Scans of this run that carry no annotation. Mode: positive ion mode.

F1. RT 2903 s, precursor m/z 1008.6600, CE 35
588.463  923; 946.318  1000

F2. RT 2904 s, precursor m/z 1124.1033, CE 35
441.413  345; 998.935  482; 1003.413  1000

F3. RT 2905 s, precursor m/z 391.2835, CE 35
149.040  1000; 149.993  683; 153.129  74; 167.020  373;
167.855  93; 168.940  126; 198.849  79; 201.084  39;
223.130  61; 229.031  69; 251.119  76; 262.123  107;
279.190  396; 280.060  571; 282.949  52; 292.192  119;
311.295  69; 315.985  73; 321.119  49; 324.929  188;
328.957  79; 342.863  644; 348.010  158; 350.110  92;
350.959  170; 357.095  300; 362.031  254; 375.292  112

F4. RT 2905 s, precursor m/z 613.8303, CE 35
165.007  812; 176.840  110; 272.054  180; 274.118  94;
407.264  1000; 443.208  235; 454.113  468; 455.078  94;
484.447  670; 535.130  370; 557.212  389; 587.452  476;
596.466  215

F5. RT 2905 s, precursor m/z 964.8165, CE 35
393.469  517; 680.095  1000; 902.364  522; 948.028  500

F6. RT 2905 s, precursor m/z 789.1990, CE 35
523.380  288; 694.738  756; 726.376  196; 728.228  145;
740.897  272; 746.860  117; 752.764  219; 758.539  1000

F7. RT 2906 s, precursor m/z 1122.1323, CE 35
522.044  36; 555.457  73; 566.226  115; 617.231  23;
654.011  71; 672.912  15; 759.300  37; 778.443  56;
790.050  50; 858.251  29; 879.007  87; 890.056  336;
898.965  24; 922.573  37; 964.354  42; 965.889  147;
990.116  1000; 991.104  151; 1008.477  174; 1031.458  87;
1092.355  126; 1102.162  38; 1112.826  54

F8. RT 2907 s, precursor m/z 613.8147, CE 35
308.811  374; 358.122  249; 402.395  266; 415.310  462;
445.389  180; 550.055  323; 555.123  318; 563.170  814;
567.464  277; 574.111  976; 588.302  1000; 592.974  310;
595.957  574

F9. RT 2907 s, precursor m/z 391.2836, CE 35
118.003  32; 148.867  1000; 149.946  274; 166.974  217;
167.850  73; 180.778  41; 194.854  43; 223.198  55;
228.923  42; 237.160  55; 259.780  43; 260.815  97;
261.714  34; 264.055  38; 264.938  34; 279.021  354;
279.997  270; 280.941  38; 321.693  90; 325.214  188;
329.215  230; 339.305  81; 342.951  319; 347.203  71;
350.935  99; 357.024  91; 374.265  253; 375.032  211

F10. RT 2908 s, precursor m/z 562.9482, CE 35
401.091  258; 456.731  1000; 474.314  225; 483.243  478;
495.024  861; 533.478  193; 534.742  225; 545.262  355;
546.022  258

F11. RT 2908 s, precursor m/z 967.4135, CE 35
789.256  1000

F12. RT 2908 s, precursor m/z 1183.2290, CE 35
491.419  1000; 1169.358  417

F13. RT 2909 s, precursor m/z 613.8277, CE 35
265.182  248; 341.249  470; 371.376  281; 413.464  710;
415.168  311; 443.175  130; 454.694  119; 455.359  270;
466.040  181; 468.548  85; 471.248  625; 480.186  342;
566.865  330; 568.437  1000; 569.444  252; 575.122  247;
591.545  214; 596.289  170; 598.060  230

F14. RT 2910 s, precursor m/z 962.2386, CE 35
587.885  193; 745.636  1000; 749.914  172; 886.471  654;
920.895  404; 923.373  530; 943.899  195; 949.269  479;
954.352  491

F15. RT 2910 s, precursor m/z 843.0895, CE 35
662.824  213; 807.466  565; 808.881  1000; 833.252  610

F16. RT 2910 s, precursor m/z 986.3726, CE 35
298.680  71; 344.196  45; 542.084  264; 562.749  53;
625.470  158; 626.461  145; 732.208  297; 825.815  379;
845.687  78; 879.822  492; 880.443  133; 910.798  147;
913.455  205; 923.006  135; 935.931  1000; 942.182  201;
953.722  635; 964.423  298; 968.359  141

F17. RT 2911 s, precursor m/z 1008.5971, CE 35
788.278  405; 894.424  456; 906.167  1000

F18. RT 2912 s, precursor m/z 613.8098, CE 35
281.997  84; 339.185  125; 370.220  241; 403.291  174;
415.299  168; 473.282  54; 506.788  380; 540.375  76;
549.481  91; 558.744  263; 567.849  1000; 576.275  483;
578.346  60; 596.254  380

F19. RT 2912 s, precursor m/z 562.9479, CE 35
310.675  901; 340.813  284; 371.969  297; 428.057  310;
440.451  98; 496.123  98; 516.927  504; 534.734  213;
545.034  375; 545.995  1000

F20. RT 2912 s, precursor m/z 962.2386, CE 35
461.698  396; 881.587  1000; 898.185  921; 944.693  554

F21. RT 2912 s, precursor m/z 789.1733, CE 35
695.410  310; 762.544  1000; 770.746  200

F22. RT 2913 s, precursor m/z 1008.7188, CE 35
298.377  1000; 710.658  162

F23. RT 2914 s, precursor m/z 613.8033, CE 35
279.313  164; 306.112  95; 308.341  163; 355.240  201;
367.407  302; 427.981  623; 454.760  281; 503.245  157;
505.987  282; 538.307  455; 551.785  251; 566.958  418;
567.775  330; 571.475  342; 577.168  300; 596.183  1000;
599.393  338; 605.710  321; 606.884  215

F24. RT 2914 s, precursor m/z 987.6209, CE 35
511.562  369; 518.145  773; 622.386  1000; 666.520  967

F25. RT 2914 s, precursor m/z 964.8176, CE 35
945.396  1000

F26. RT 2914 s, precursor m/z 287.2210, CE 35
87.065  42; 106.895  25; 123.147  59; 124.995  68;
129.018  24; 147.037  36; 162.997  24; 167.180  22;
174.875  22; 176.979  43; 189.033  61; 198.876  87;
207.198  49; 208.974  31; 210.919  40; 213.123  80;
223.766  35; 224.922  104; 229.128  95; 231.263  37;
234.191  35; 243.099  25; 244.932  30; 245.941  121;
250.986  155; 269.088  1000; 270.062  60; 271.881  110

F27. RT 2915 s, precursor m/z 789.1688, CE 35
692.956  387; 743.536  201; 768.854  486; 769.805  1000;
771.762  387

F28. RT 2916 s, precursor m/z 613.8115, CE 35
469.821  240; 576.099  1000; 577.473  284; 584.773  423;
595.750  438

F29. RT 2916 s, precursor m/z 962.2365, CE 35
849.144  113; 932.935  1000

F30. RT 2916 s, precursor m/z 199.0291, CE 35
78.946  17; 81.069  82; 83.049  125; 84.072  34;
84.916  23; 85.983  31; 92.961  32; 95.005  32;
96.892  85; 98.985  27; 100.114  49; 101.029  12;
107.113  86; 110.989  57; 121.016  70; 123.076  26;
135.105  52; 139.006  49; 141.096  40; 152.867  27;
156.146  12; 157.968  1000; 163.052  61; 171.112  47;
181.134  320

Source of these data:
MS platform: LTQ-FT (Thermo Fisher Scientific)
Sample: blank or medium control
Project: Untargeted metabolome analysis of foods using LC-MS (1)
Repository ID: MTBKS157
